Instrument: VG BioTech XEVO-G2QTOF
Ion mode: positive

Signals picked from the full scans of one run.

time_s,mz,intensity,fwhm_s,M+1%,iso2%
95,444.185,4.1e2,311,-,-
158,588.254,2.5e2,311,-,-
189,1164.449,4.9e2,249,-,-
189,669.344,2.0e2,311,-,-
189,481.092,1.5e2,591,-,-
220,197.109,1.0e2,187,-,-
251,280.087,3.5e2,124,-,-
251,226.052,3.5e2,156,-,-
282,113.964,3.8e2,311,-,-
282,182.978,3.8e2,311,-,-
282,226.554,2.2e2,156,-,-
282,556.641,9.6e1,124,-,-
313,1167.419,4.1e2,342,-,-
313,110.517,3.8e2,218,-,-
313,89.507,3.7e2,187,-,-
313,218.152,2.7e2,311,-,-
313,1157.492,1.2e2,218,-,-
313,139.014,9.9e1,249,-,-
344,110.017,1.0e3,373,-,-
344,556.197,4.9e2,187,-,-
344,556.152,1.9e2,187,-,-
344,141.978,1.4e2,218,-,-
344,557.188,1.4e2,187,-,-
344,111.040,9.0e1,187,-,-
375,223.982,5.5e2,218,-,-
375,176.966,2.5e2,467,-,-
375,561.278,8.6e1,342,-,-
407,510.273,1.3e3,218,-,-
407,394.214,4.0e2,124,-,-
407,261.573,3.4e2,311,28,-
407,444.188,3.2e2,311,-,-
407,113.959,3.0e2,249,-,-
407,493.222,1.7e2,156,-,-
407,90.508,1.1e2,218,-,-
407,127.036,8.6e1,280,-,-
438,158.001,4.3e2,249,-,-
438,594.235,3.8e2,249,-,-
438,482.125,2.3e2,436,-,-
438,251.565,2.2e2,311,-,-
438,584.268,1.7e2,280,-,-
438,451.100,1.6e2,373,-,-
438,453.109,1.3e2,404,-,-
438,556.121,1.2e2,249,-,-
469,560.283,6.4e2,342,-,-
469,111.519,3.2e2,156,-,-
469,290.616,3.0e2,156,-,-
469,112.514,2.8e2,218,-,-
469,1156.503,2.3e2,187,-,-
469,111.982,2.2e2,373,-,-
469,179.065,1.3e2,342,-,-
500,1149.460,3.1e2,124,-,-
500,190.000,2.5e2,280,-,-
500,556.388,1.6e2,311,-,-
500,646.143,1.5e2,467,-,-
500,282.219,1.2e2,311,-,-
500,235.168,1.0e2,218,-,-
531,223.985,5.5e2,218,-,-
531,200.996,3.1e2,218,-,-
531,91.503,3.0e2,218,-,-
531,153.009,2.2e2,373,-,-
531,442.159,2.2e2,187,-,-
531,613.295,1.5e2,280,-,-
531,541.280,1.4e2,187,-,-
531,109.020,1.0e2,311,-,-
531,348.201,7.1e1,156,-,-
562,199.982,4.9e2,373,-,-
562,261.569,4.4e2,591,-,-
562,612.178,4.3e2,280,-,-
562,306.100,2.2e2,249,-,-
562,218.153,2.1e2,218,-,-
593,111.017,3.1e3,373,-,-
593,112.015,1.4e3,280,10,-
593,261.565,4.8e2,218,-,-
593,595.229,1.8e2,187,-,-
593,171.132,1.3e2,218,-,-
593,556.550,1.2e2,187,-,-
593,305.602,8.2e1,218,-,-
624,141.983,1.4e2,249,-,-
624,556.426,9.5e1,187,-,-
624,202.994,6.9e1,218,-,-
655,169.974,8.6e2,684,-,-
655,179.989,3.4e2,156,-,-
655,195.990,3.1e2,218,-,-
655,137.958,2.2e2,249,-,-
655,555.256,1.7e2,156,-,-
655,588.271,1.5e2,249,-,-
655,165.992,1.1e2,249,-,-
687,132.099,5.0e2,467,-,-
687,200.989,2.8e2,187,-,-
687,171.990,2.7e2,404,-,-
687,107.048,2.5e2,249,-,-
687,149.929,2.2e2,249,-,-
687,1171.438,1.0e2,280,-,-
718,338.334,1.0e3,156,-,-
718,178.987,5.7e2,560,-,-
718,290.612,3.6e2,218,-,-
718,190.954,3.3e2,156,-,-
718,204.962,1.7e2,218,-,-
718,207.014,1.1e2,187,-,-
718,595.196,1.0e2,156,-,-
718,572.277,8.1e1,249,-,-
749,147.928,3.3e2,124,-,-
780,110.018,1.7e3,156,-,-
